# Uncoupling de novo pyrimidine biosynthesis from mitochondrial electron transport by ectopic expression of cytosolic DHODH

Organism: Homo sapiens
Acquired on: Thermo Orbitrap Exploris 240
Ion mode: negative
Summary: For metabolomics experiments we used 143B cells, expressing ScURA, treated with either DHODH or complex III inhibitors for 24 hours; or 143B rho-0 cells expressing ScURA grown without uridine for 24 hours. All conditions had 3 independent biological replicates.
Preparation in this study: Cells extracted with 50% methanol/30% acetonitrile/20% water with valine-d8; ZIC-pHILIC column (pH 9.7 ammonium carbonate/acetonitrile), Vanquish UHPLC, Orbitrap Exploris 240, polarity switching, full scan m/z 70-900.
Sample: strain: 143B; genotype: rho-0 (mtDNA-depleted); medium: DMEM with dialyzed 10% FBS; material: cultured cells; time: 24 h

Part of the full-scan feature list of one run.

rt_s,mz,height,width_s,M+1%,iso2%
55,290.029,2.6e5,6,-,-
57,89.043,2.4e5,10,-,-
59,60.981,2.6e5,29,-,-
59,115.076,2.0e5,15,-,-
60,61.006,2.0e5,12,-,-
61,60.991,8.8e5,6,-,-
63,61.007,1.4e5,7,-,-
64,834.528,9.8e5,7,66,-
64,811.532,5.4e5,4,-,-
64,810.529,5.3e5,7,-,-
64,719.486,3.3e5,7,-,-
64,465.304,2.6e5,4,-,-
65,819.519,9.0e5,8,53,22
65,760.513,6.6e5,8,41,-
65,786.529,6.3e5,9,-,-
65,836.543,6.0e5,5,59,-
65,861.549,5.7e5,9,-,-
65,857.518,5.5e5,5,-,-
65,773.533,5.5e5,6,-,-
65,714.508,5.2e5,5,33,-
65,758.497,5.2e5,7,-,-
65,833.518,4.6e5,7,-,-
65,764.506,4.1e5,20,-,-
65,489.277,3.0e5,5,-,-
65,859.533,2.8e5,9,-,-
65,788.544,2.4e5,19,-,-
65,793.503,2.4e5,7,-,-
65,441.203,9.7e5,7,41,-
65,746.513,7.1e5,15,-,-
65,865.502,6.4e5,6,55,-
65,535.283,4.9e5,6,43,-
65,549.416,4.6e5,7,-,-
65,804.575,3.9e5,12,-,-
65,745.502,3.7e5,5,-,-
65,788.523,3.5e5,8,-,-
65,832.570,3.2e5,16,-,-
65,531.405,3.2e5,5,-,-
65,854.591,3.2e5,15,63,-
65,808.512,3.2e5,9,-,-
65,832.513,2.7e5,6,-,-
65,871.589,2.5e5,25,-,-
65,284.260,2.4e5,6,-,-
65,740.523,2.3e5,6,-,-
65,309.280,1.5e5,8,-,-
66,844.571,1.1e6,13,-,-
66,387.155,9.4e5,8,-,-
66,421.226,8.5e5,15,-,-
66,806.555,7.5e5,13,-,-
66,866.555,5.7e5,15,70,-
66,816.539,4.0e5,15,42,-
66,764.563,3.8e5,27,-,-
66,743.542,3.5e5,15,-,-
66,804.539,3.2e5,5,-,-
66,776.544,2.4e5,7,-,-
66,385.140,2.3e5,10,-,-
66,763.511,2.0e5,10,-,-
67,842.555,1.1e6,11,44,-
67,790.522,7.0e5,12,-,-
67,257.239,4.8e5,4,-,-
67,396.217,4.7e5,8,-,-
67,312.291,2.5e5,7,-,-
67,852.575,2.3e5,15,-,-
67,462.257,2.2e5,6,-,-
67,88.061,2.2e5,14,-,-
67,778.524,1.9e5,8,-,-
67,735.529,1.8e5,16,-,-
67,449.249,1.6e5,7,-,-
67,341.195,1.6e5,9,-,-
68,293.180,7.2e5,6,-,-
68,778.560,6.9e5,13,-,-
68,828.576,5.1e5,14,50,-
68,870.585,5.0e5,15,-,-
68,485.068,3.9e5,7,-,-
68,840.540,3.4e5,8,-,-
68,762.507,2.3e5,17,-,-
68,365.342,2.0e5,6,-,-
68,812.545,1.7e5,7,-,-
68,381.231,1.6e5,16,-,-
69,340.203,7.4e5,13,-,-
69,766.540,7.2e5,19,-,-
69,742.539,5.9e5,15,-,-
69,699.497,3.2e5,13,-,-
69,645.450,3.1e5,10,-,-
69,892.570,3.0e5,9,-,-
69,752.545,2.9e5,20,-,-
69,91.175,2.6e5,15,-,-
69,337.205,2.5e5,18,-,-
69,716.523,2.4e5,12,-,-
69,341.269,2.3e5,12,-,-
69,422.229,2.3e5,16,-,-
69,738.491,2.0e5,15,-,-
69,255.223,1.9e5,9,-,-
69,805.579,1.9e5,16,-,-
69,780.540,1.8e5,7,-,-
69,313.078,1.4e5,6,-,-
70,226.864,5.0e5,21,-,-
70,845.574,4.5e5,17,-,-
70,751.548,3.1e5,8,-,-
70,185.118,2.0e5,5,-,-
70,832.607,1.9e5,15,-,-
